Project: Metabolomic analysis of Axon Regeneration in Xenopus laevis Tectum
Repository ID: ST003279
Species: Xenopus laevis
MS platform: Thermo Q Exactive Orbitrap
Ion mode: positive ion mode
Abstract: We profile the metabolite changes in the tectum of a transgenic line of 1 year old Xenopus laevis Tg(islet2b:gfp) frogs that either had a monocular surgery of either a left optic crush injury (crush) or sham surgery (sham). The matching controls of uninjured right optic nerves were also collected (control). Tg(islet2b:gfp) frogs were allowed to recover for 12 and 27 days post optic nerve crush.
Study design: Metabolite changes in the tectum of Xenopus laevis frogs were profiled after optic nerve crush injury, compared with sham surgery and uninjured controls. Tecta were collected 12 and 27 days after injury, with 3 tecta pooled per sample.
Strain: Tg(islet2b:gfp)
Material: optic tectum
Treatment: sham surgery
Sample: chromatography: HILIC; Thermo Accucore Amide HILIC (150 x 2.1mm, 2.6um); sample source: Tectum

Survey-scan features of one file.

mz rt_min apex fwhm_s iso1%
104.105 6.29 8.9e4 4 -
313.197 6.35 2.0e5 9 -
256.299 6.35 1.8e5 7 17
298.309 6.35 1.6e5 7 -
255.156 6.35 1.1e5 7 -
196.205 6.35 1.0e5 9 -
102.092 6.35 8.4e4 10 5
261.130 6.35 8.3e4 7 11
86.097 6.35 6.9e4 10 -
79.990 6.38 2.1e5 3 -
74.097 6.47 7.3e5 12 13
79.990 6.50 1.2e5 5 -
74.097 6.59 8.3e5 7 -
79.990 6.59 1.6e5 3 -
198.087 6.59 9.4e4 3 -
74.097 6.62 4.0e5 5 -
105.042 6.66 6.5e5 5 -
74.097 6.68 7.9e5 5 -
113.107 6.68 1.4e5 5 -
79.990 6.71 1.7e5 5 -
102.092 6.71 1.1e5 5 6
86.097 6.71 7.9e4 5 7
74.097 6.76 3.7e5 8 -
79.990 6.76 8.9e4 4 -
105.042 6.90 8.4e5 3 4
79.990 6.90 1.1e5 4 -
83.061 6.90 8.4e4 4 -
113.107 6.90 7.8e4 6 10
102.092 6.90 7.8e4 4 -
86.097 6.90 6.7e4 4 -
79.990 6.97 8.8e4 4 -
83.061 6.97 8.3e4 4 -
104.107 7.11 7.7e5 6 -
83.061 7.13 9.1e4 4 -
102.091 7.13 8.7e4 4 -
79.990 7.18 1.0e5 3 -
105.042 7.20 5.6e5 7 7
284.330 7.36 3.0e5 4 20
74.097 7.36 2.6e5 6 5
102.091 7.36 1.5e5 5 6
83.061 7.36 1.4e5 4 -
79.990 7.36 1.3e5 4 -
86.097 7.37 9.4e4 5 4
105.042 7.50 2.3e5 6 -
104.107 7.51 2.3e5 3 1
104.107 7.55 7.2e5 8 -
104.107 7.57 6.8e5 5 -
74.097 7.58 2.1e5 6 4
102.091 7.58 1.1e5 7 -
79.990 7.58 1.0e5 10 -
83.061 7.58 1.0e5 5 5
284.330 7.60 1.8e5 10 19
79.990 7.62 9.4e4 3 -
104.107 7.74 4.5e5 4 14
105.042 7.74 1.3e5 4 -
79.990 7.79 1.1e5 3 -
74.097 7.85 4.0e5 4 4
284.330 7.85 2.4e5 12 20
102.091 7.85 2.2e5 4 -
83.061 7.85 2.0e5 4 -
79.990 7.85 1.6e5 4 -
86.097 7.85 9.4e4 4 -
113.107 7.85 8.5e4 4 -
74.097 7.92 6.6e5 4 4
284.330 7.92 5.4e5 5 17
102.091 7.92 4.1e5 4 6
105.110 7.92 3.7e5 4 4
79.990 7.92 3.5e5 4 -
83.061 7.92 3.3e5 4 -
86.097 7.92 2.0e5 4 -
273.166 7.92 1.1e5 5 10
106.046 7.92 1.0e5 4 -
313.197 7.92 7.8e4 5 16
111.092 7.92 7.2e4 4 -
102.091 8.13 1.6e5 4 7
105.110 8.13 1.2e5 4 3
86.097 8.13 7.4e4 4 7
104.107 8.25 1.9e5 8 -
284.330 8.26 1.4e5 4 20
74.097 8.40 1.5e5 5 4
102.091 8.40 9.7e4 6 5
83.061 8.40 6.9e4 5 5
284.330 8.46 1.6e5 9 22
104.107 8.63 2.6e5 7 -
74.097 8.75 3.3e5 4 4
102.091 8.75 2.4e5 4 5
83.061 8.75 1.8e5 4 4
284.330 8.75 1.7e5 6 21
113.107 8.75 1.1e5 4 6
86.097 8.75 9.7e4 4 5
104.107 8.86 6.1e5 7 -
113.107 8.88 7.1e4 4 -
105.042 8.89 1.0e5 7 -
102.091 9.02 1.2e5 4 -
83.061 9.02 1.1e5 4 -
79.990 9.02 7.5e4 4 -
104.107 9.08 3.2e5 4 12
284.330 9.15 8.9e4 13 -
74.097 9.24 7.5e4 4 4
113.107 9.28 6.7e4 4 -
